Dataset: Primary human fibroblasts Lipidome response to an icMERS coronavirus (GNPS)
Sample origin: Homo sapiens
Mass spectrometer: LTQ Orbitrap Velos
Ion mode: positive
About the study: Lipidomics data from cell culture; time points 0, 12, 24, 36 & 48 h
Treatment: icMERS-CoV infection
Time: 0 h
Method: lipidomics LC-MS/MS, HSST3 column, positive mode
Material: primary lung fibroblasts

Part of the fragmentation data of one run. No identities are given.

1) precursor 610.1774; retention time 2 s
149.0450	9
221.0844	17
239.0950	11
281.0513	8
285.0099	12
299.0620	16
355.0702	100
400.9849	6
415.0369	10
418.9950	5
489.0559	4

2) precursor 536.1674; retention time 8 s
149.0451	51
167.0557	16
221.0844	10
223.0637	10
225.0432	3
239.0951	7
281.0515	57
299.0622	100
326.9660	4
341.0186	7
344.9768	20
359.0291	16
415.0371	45
476.8724	3

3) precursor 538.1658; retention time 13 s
149.0450	92
150.0439	14
151.0417	26
167.0556	32
221.0842	11
223.0652	11
281.0515	47
282.0513	20
283.0488	54
299.0620	86
300.0626	42
301.0592	100
343.0157	8
344.9763	15
345.9772	13
346.9745	45
361.0260	18
417.0346	33

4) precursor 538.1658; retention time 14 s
281.0681	7
282.0471	4
283.0667	10
505.1663	35
520.3462	7
521.2285	100

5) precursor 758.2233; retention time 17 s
149.0449	53
167.0555	16
221.0841	30
223.0630	4
225.0428	29
239.0947	25
281.0513	49
285.0099	12
299.0618	100
326.9632	3
341.0181	29
344.9760	17
355.0698	44
359.0287	66
415.0368	49
429.0886	16
475.0028	5

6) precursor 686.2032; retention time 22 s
149.0448	70
167.0549	23
221.0843	49
225.0427	57
227.0386	20
239.0953	30
285.0102	48
287.0047	24
299.0620	19
341.0177	31
342.0169	25
343.0157	47
355.0709	26
357.0671	32
359.0284	100
360.0298	53
361.0257	99
402.9825	19

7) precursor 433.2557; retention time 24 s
98.9843	100
208.9530	18
210.9501	27
320.9193	3
322.9164	4

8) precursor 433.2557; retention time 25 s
127.0899	3
208.9905	9
210.9240	9
275.2030	6
319.0077	11
320.9110	100
321.9095	11
322.9130	83
323.9373	5
397.9376	5
415.2654	15
416.3173	6

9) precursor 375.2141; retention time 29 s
244.2829	17
245.2915	17
256.1194	20
265.0761	22
279.1552	22
285.0545	16
297.1859	46
302.9648	15
312.3261	19
314.9871	51
317.0850	29
329.1953	36
330.2325	23
331.1860	25
334.0452	14
339.1256	47
357.0759	100
358.0200	65

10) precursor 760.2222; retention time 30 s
149.0448	74
167.0557	26
221.0840	39
225.0431	28
281.0508	61
299.0616	100
300.0623	30
301.0593	52
341.0168	27
355.0695	37
356.0701	25
357.0680	32
359.0294	49
360.0279	26
361.0262	45
415.0376	34
417.0347	47
431.0889	27

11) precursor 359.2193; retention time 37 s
123.0356	6
165.1167	7
211.1197	12
219.1375	11
228.1913	6
243.1912	12
255.1401	9
259.0960	6
271.2094	20
285.2109	7
296.2278	11
298.9273	27
313.2340	11
314.2733	7
323.1871	28
341.1837	100
342.1273	41
342.9146	7

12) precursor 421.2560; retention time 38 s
181.1094	8
187.0381	7
193.0943	9
275.2719	9
321.2036	8
333.1359	8
361.1140	21
362.2416	8
363.2589	12
363.9969	7
375.2225	17
376.2543	22
377.1501	10
377.9686	12
385.3784	16
403.1853	100
404.1282	40
405.1629	13

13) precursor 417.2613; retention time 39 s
151.1961	9
181.0439	9
271.1378	11
287.1169	11
317.1788	9
329.1850	13
354.2300	19
356.2448	14
357.1461	27
358.2875	24
359.2152	13
364.2884	9
372.9733	27
374.2704	9
375.3087	9
382.3651	9
399.1666	100
400.1661	56

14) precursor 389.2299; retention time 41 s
203.2105	9
221.1378	9
277.9576	12
279.1801	11
291.0530	9
301.8294	9
315.1788	14
316.7972	15
325.1839	12
326.2328	34
328.8326	55
330.8980	17
336.2435	11
343.1547	18
345.1558	10
353.0992	14
371.1771	100
372.2269	68

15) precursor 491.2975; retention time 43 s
333.1296	16
341.1813	19
387.4675	18
393.1266	16
403.3409	23
417.3960	15
428.3890	19
431.2653	39
432.1428	16
433.2193	41
443.3247	22
446.3560	16
453.5238	16
456.3419	31
457.3835	25
470.0335	22
473.4400	100
474.3670	85

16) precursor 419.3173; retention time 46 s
127.0421	50
153.0349	7
223.0749	10
227.1558	7
275.2357	100
287.2270	13
293.2013	42
298.9977	10
314.2539	6
317.0865	7
336.1856	6
356.9469	15
359.1531	20
360.0037	7
375.1617	24
383.2609	7
401.1288	59
402.2111	41

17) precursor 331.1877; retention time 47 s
175.0394	7
176.8105	13
184.1255	8
197.1004	13
216.9409	9
253.0533	88
254.2092	10
255.1914	27
271.1637	32
273.2395	10
287.2332	14
289.0830	9
296.2265	20
309.1891	10
313.2401	100
314.2759	24
316.0677	7
317.3441	17

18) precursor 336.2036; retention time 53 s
85.0886	6
97.0640	7
115.1504	7
157.0412	9
255.2672	6
273.1782	6
274.3142	7
276.2755	13
278.2690	5
279.2245	5
291.2625	18
294.9195	5
300.2788	13
301.2130	13
304.7130	7
308.1780	7
318.1968	100
319.2088	60

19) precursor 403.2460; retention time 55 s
169.0977	12
233.2495	17
271.1352	34
313.1715	17
326.3417	13
329.2415	27
343.1772	29
346.0787	12
347.3300	26
354.9669	13
357.3098	30
358.3541	13
359.1672	28
367.2590	13
371.3240	16
375.1053	13
385.1575	100
386.2299	79

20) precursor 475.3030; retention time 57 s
195.1617	17
267.2772	10
353.1828	15
355.3611	9
377.0895	12
381.2150	11
399.4389	13
401.3319	22
412.3345	10
415.1288	12
416.1493	11
418.1180	9
422.1422	11
431.2903	14
439.1790	17
440.3738	11
457.2634	100
458.2325	41

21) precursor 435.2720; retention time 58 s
210.9455	13
319.3015	3
320.9871	35
321.9014	4
322.9641	100
324.1199	6
324.9052	27
345.0421	3
361.1321	6
375.0281	11
375.9288	6
377.3030	6
389.2946	5
390.4418	4
391.0668	4
402.3960	4
417.2481	22
418.1549	12

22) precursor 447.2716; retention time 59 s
85.1190	5
141.1070	9
149.0397	4
167.0099	3
289.1989	16
307.1579	14
343.1754	4
384.3539	6
385.1452	3
387.2021	5
403.1169	5
412.2123	7
429.1804	22
430.2001	11
431.1513	100

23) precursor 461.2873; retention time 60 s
197.1090	12
255.2180	14
267.2185	14
307.1767	17
321.3438	18
325.1472	12
373.2200	16
379.6778	16
400.0983	32
401.0783	23
403.0704	28
416.3847	17
417.2060	47
426.3439	23
432.6553	23
443.2850	83
444.2462	100
449.5211	14

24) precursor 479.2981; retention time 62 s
123.1146	11
245.0494	8
261.3098	9
349.2633	11
391.2395	15
399.2418	8
405.4758	25
406.3597	8
416.6805	12
419.1527	30
420.6899	9
421.3622	19
433.3982	10
435.1520	13
436.1464	9
443.4317	27
461.2575	100
462.3142	39

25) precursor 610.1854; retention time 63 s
149.0449	16
167.0555	5
221.0843	24
239.0948	16
266.9990	4
281.0513	12
285.0098	27
299.0619	22
344.9767	4
355.0701	100
400.9851	10
415.0368	9
418.9957	8

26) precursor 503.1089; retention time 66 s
263.0370	5
281.0703	100
341.1034	16
349.2433	5
359.0454	6
371.3271	5
373.2392	9
383.4204	8
415.1620	33
429.0698	8
443.3128	9
445.2597	5
459.1299	10
467.5437	6
468.3113	10
484.4133	8
485.3120	28
486.4684	12

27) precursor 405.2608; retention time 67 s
127.1409	9
261.1442	8
289.0930	10
317.1410	8
329.3512	8
333.1927	11
342.3480	9
344.3121	8
345.1227	23
347.1096	20
359.1957	15
360.1476	8
361.0571	10
369.3650	10
375.1221	7
384.6549	11
387.2038	100
388.2304	59

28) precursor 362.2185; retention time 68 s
115.0455	6
157.0243	4
167.0254	3
204.8280	5
227.1771	4
232.2001	11
237.1368	4
282.1406	3
299.2545	3
301.1224	5
302.1822	10
303.0353	9
309.2170	9
317.2140	11
326.1306	9
327.1162	4
344.2199	29
345.1292	100

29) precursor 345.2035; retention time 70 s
155.1990	5
213.1880	25
243.1342	12
271.2028	11
275.1070	6
285.2506	13
287.1955	25
299.3358	16
301.1445	11
303.2585	11
307.0876	7
313.2177	8
315.0390	6
317.2487	6
318.1412	6
327.2768	100
328.3317	31
336.2422	9

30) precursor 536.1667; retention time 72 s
149.0450	48
167.0555	16
221.0842	9
223.0636	10
225.0431	4
239.0948	7
281.0513	57
299.0620	100
326.9653	4
341.0180	8
344.9765	21
359.0288	15
415.0367	45
503.1059	3

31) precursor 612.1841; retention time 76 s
149.0448	24
167.0556	8
221.0841	27
223.0807	12
239.0947	20
281.0506	11
285.0098	25
286.0097	10
287.0065	17
299.0620	22
300.0616	8
301.0588	16
355.0699	60
356.0707	38
357.0675	100
402.9827	13
417.0347	13
420.9943	10

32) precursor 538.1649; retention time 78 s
149.0448	100
150.0438	12
151.0415	27
167.0553	30
221.0840	13
225.0457	9
239.0950	9
281.0512	48
282.0513	24
283.0482	54
299.0617	80
300.0620	41
301.0590	99
344.9750	17
345.9760	14
346.9741	45
361.0260	19
417.0351	31

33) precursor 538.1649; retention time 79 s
281.0810	7
282.0593	4
283.0846	10
505.1528	38
520.2798	7
521.2111	100
521.8272	4

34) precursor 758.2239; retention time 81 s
149.0449	61
167.0554	19
221.0844	33
223.0638	4
225.0427	32
239.0949	24
281.0511	57
285.0097	13
299.0618	100
341.0182	31
344.9764	17
355.0697	41
359.0287	74
400.9870	3
415.0363	47
429.0899	15
475.0014	5
503.1138	3

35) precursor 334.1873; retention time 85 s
97.0603	15
109.0746	13
110.9735	23
113.0403	17
155.0993	17
165.0900	14
167.0221	17
169.1660	18
171.0950	19
204.1826	14
229.1767	12
241.0967	14
257.1157	12
271.1775	15
275.0395	10
299.3135	37
306.1393	10
317.2390	100

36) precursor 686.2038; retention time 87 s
149.0450	66
167.0555	22
221.0843	38
225.0432	62
226.0421	18
227.0392	17
239.0950	30
285.0096	39
287.0073	26
299.0616	24
341.0172	43
342.0172	22
343.0159	41
355.0699	29
357.0672	30
359.0283	85
360.0291	50
361.0260	100

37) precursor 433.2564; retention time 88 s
98.9844	100
208.9532	19
210.9501	25

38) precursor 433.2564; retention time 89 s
209.0045	5
210.9664	10
275.0983	3
293.3598	3
313.0002	4
318.9780	11
319.9297	3
320.9178	100
321.8776	6
322.9200	77
323.9827	4
345.1385	8
373.0675	6
397.1643	5
415.1248	18
416.1956	14

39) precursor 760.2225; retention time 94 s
149.0449	66
221.0840	29
225.0423	24
239.0947	26
281.0516	56
299.0621	100
300.0626	37
301.0590	50
341.0169	27
355.0695	50
357.0681	34
359.0286	53
360.0310	23
361.0255	43
415.0367	34
416.0368	25
417.0348	54
431.0874	28

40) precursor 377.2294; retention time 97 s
99.0350	12
214.1188	8
260.9117	9
313.3665	12
315.2074	9
317.0956	21
318.0739	11
319.2428	16
331.3706	25
333.2153	17
333.9557	7
335.2740	7
341.3745	13
342.2134	16
345.1481	11
348.9719	16
359.1953	100
360.2432	24

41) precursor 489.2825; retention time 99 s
269.2465	13
284.9112	17
327.2419	26
328.3625	97
341.1841	14
361.2588	14
368.1792	14
373.3936	19
385.2136	14
401.0689	40
413.1541	21
429.1823	32
430.1741	34
431.3357	29
445.2815	39
471.1902	100
472.1860	44
482.0085	36

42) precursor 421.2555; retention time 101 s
123.0678	7
156.0790	10
251.1398	8
305.0619	9
319.1624	13
329.2632	8
332.2055	11
360.8170	32
361.8095	14
363.2798	22
369.8763	9
375.3367	8
376.2225	8
377.3176	21
385.3008	25
391.0921	13
403.3762	100
404.1850	31

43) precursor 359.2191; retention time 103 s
134.1661	8
241.2634	15
255.1889	16
259.1090	8
271.1377	22
277.3228	9
289.2104	8
296.2816	17
299.0769	26
300.0847	24
304.1339	10
313.0678	27
315.1901	11
317.0221	10
323.2064	15
325.3376	16
341.1949	100
342.2084	43

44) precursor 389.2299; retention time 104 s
197.1371	10
219.8451	9
257.0258	10
266.1746	12
268.7754	15
271.1890	8
292.9041	9
299.1453	9
326.2278	25
329.0436	47
330.3845	8
343.1578	15
344.3011	28
345.1226	14
355.1797	8
359.2341	9
371.1305	100
372.2232	76

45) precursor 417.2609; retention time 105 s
253.2135	16
297.2633	23
307.3017	13
313.3761	12
341.2818	10
343.3778	12
354.1991	21
355.1417	16
357.0588	36
371.4041	15
373.1879	13
373.8831	22
376.9722	10
381.1011	11
391.0693	11
399.0775	100
400.1847	46
401.0093	25

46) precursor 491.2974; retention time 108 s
352.4036	12
361.2232	21
391.2116	13
401.1239	15
403.3673	14
413.1900	12
419.2503	13
420.1642	13
431.1568	39
432.1833	18
433.3350	14
443.3255	12
447.2310	18
455.2636	16
456.2157	19
473.2657	100
474.2878	62
482.0329	22

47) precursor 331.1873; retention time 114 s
115.0123	16
137.1513	11
169.2024	15
177.0636	19
253.0643	80
255.0765	37
267.3007	10
268.2772	9
271.1493	54
273.1468	11
275.1583	11
286.2939	25
287.1250	25
295.2351	12
296.2325	12
299.1013	13
313.2456	100
314.0988	40

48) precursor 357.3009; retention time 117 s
115.0559	33
133.0406	21
167.1872	12
209.1823	19
227.2235	13
245.1839	88
269.0971	24
283.2658	24
291.1471	16
297.0958	43
298.1462	17
311.3458	22
313.0853	15
316.0587	14
321.2209	13
339.1764	100
340.1481	58
341.0219	14

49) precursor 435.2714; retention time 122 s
98.9843	100
208.9534	12
210.9501	34
212.9470	10
322.9175	4
324.9168	3

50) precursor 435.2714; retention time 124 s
210.9816	16
315.0507	4
320.9174	26
321.8275	4
323.0583	100
324.0828	9
324.9865	33
353.2295	4
373.1780	8
375.1406	10
377.1589	6
389.2623	5
391.3073	8
392.1079	6
393.2350	6
399.2460	9
417.2847	42
418.2285	10

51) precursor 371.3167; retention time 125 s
111.0432	8
129.0571	22
147.0168	20
197.0624	3
227.2148	4
241.2476	13
259.1985	100
260.1130	5
283.1989	7
311.1319	11
312.0664	6
313.1084	4
325.2320	4
353.1743	35
354.3562	10
355.1387	46
363.0126	4

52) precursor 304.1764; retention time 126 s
110.0662	4
131.0239	3
136.1134	8
194.9787	12
199.0099	5
213.1346	3
215.1596	8
217.0747	9
237.1848	6
244.0177	4
262.2714	9
269.1644	37
270.7552	7
276.3348	6
285.0641	7
286.2221	19
287.1837	100

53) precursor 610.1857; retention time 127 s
149.0449	16
167.0555	5
221.0842	25
239.0949	16
266.9987	3
281.0513	12
285.0097	29
299.0618	21
344.9760	5
355.0700	100
400.9849	10
415.0367	10
418.9953	7

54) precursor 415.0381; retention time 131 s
211.0764	8
255.1964	24
283.3116	13
295.2494	10
298.8065	9
311.2947	9
327.1151	19
351.3400	10
355.1310	32
355.9651	10
357.1022	20
369.4093	10
370.3690	12
371.2276	22
379.3542	14
396.6627	40
397.2845	100
398.3200	35

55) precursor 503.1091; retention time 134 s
179.0063	5
221.1469	12
267.1796	8
281.0955	100
299.1108	12
341.0664	13
351.4238	4
403.1551	5
415.1604	21
427.0525	8
439.4877	4
443.1839	14
445.0704	6
459.0309	9
467.1339	5
468.2681	8
485.3116	37
486.2021	11

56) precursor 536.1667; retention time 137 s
149.0450	49
167.0555	16
221.0842	10
223.0636	10
225.0428	4
239.0950	7
281.0513	56
299.0620	100
326.9655	4
341.0180	7
344.9765	21
359.0288	15
415.0368	44

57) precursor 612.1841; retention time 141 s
149.0450	22
167.0557	8
221.0844	29
223.0805	11
239.0947	19
281.0512	11
285.0096	25
286.0099	9
287.0071	19
299.0620	18
300.0632	9
301.0589	16
355.0700	63
356.0706	37
357.0677	100
402.9828	13
417.0350	13
420.9942	9

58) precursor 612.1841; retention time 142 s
221.0683	4
222.0045	3
281.0916	3
283.0954	3
355.0773	47
356.0697	31
357.0569	100
373.1266	3
579.1555	10
595.1849	7

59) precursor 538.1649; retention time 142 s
149.0450	94
150.0437	14
151.0417	25
167.0556	31
221.0842	13
223.0654	8
281.0514	46
282.0518	20
283.0486	52
299.0620	86
300.0624	41
301.0591	100
328.9632	8
344.9763	19
345.9757	13
346.9742	40
361.0262	17
417.0355	30

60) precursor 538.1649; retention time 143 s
281.1236	9
282.0432	4
283.0746	11
505.1955	36
520.4661	8
521.1913	100

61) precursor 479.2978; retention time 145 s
319.0488	17
322.0616	16
347.1356	21
379.1464	18
381.1424	14
389.1448	17
403.2521	15
406.4317	11
419.2289	47
421.3430	53
424.2036	9
435.2019	27
436.2268	23
444.3245	28
448.2825	11
450.3525	11
461.1374	100
462.1624	84

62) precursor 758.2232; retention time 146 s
149.0450	53
167.0555	18
221.0842	34
225.0431	25
239.0951	23
281.0513	49
285.0106	13
299.0620	100
341.0185	33
344.9762	19
355.0701	38
359.0289	73
415.0368	46
429.0886	16
475.0041	4

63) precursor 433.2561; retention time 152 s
208.9932	8
210.8982	8
318.9214	13
320.8934	100
321.9206	11
322.9014	75
345.0463	6
397.2534	3
398.2870	4
415.1732	22
416.2670	16

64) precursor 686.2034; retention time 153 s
149.0449	60
221.0841	48
223.0795	19
225.0429	40
239.0945	30
285.0096	29
299.0619	19
341.0176	47
342.0186	22
343.0154	45
355.0697	49
356.0697	21
357.0673	48
359.0283	88
360.0287	59
361.0255	100
429.0879	16
431.0871	36

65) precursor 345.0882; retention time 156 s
225.0167	6
229.1587	4
242.2507	8
271.1893	6
281.1357	5
284.2689	7
285.1638	10
292.1965	5
299.2893	9
301.3356	7
309.2731	13
310.8603	5
314.9814	5
317.2245	6
327.2072	100
328.2133	52
328.9982	4
331.8546	6

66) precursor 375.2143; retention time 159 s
255.2101	4
273.1879	3
289.0560	4
295.2826	5
298.3094	5
299.2491	5
315.2563	5
317.3518	9
323.1829	4
329.2530	12
330.2445	7
331.2528	11
339.2767	13
340.1919	8
343.2871	14
347.1810	9
357.2298	100
358.1729	28

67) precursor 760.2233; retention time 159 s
149.0449	85
167.0554	24
221.0843	35
225.0431	33
239.0942	25
281.0515	55
283.0488	28
299.0618	100
300.0624	45
301.0587	46
341.0180	23
343.0154	23
355.0693	39
357.0659	28
359.0287	54
361.0269	43
415.0370	24
417.0340	48

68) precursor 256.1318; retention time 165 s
156.1386	12
174.1491	100
256.1314	23

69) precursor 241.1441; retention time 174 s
113.0598	19
121.1012	15
123.0807	14
137.0963	17
139.0756	19
153.0547	15
159.1575	15
165.0910	17
167.0701	17
177.1274	48
181.0858	14
195.1379	26
199.0968	19
205.1223	87
209.1171	39
223.1329	100
224.1392	17
241.1402	90

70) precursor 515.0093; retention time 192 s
104.9924	36
186.9953	100
268.9985	55

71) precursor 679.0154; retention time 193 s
104.9924	11
186.9953	43
268.9986	100

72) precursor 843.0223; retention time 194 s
515.0743	23
597.0750	6
678.3892	9
679.1003	100
761.0317	45

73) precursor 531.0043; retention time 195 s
104.9924	9
144.9848	20
186.9954	24
226.9878	100
268.9986	25

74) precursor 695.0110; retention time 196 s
104.9924	6
128.9540	5
144.9848	5
186.9952	14
226.9876	100
268.9983	53
284.9895	4
308.9899	7
390.9934	12
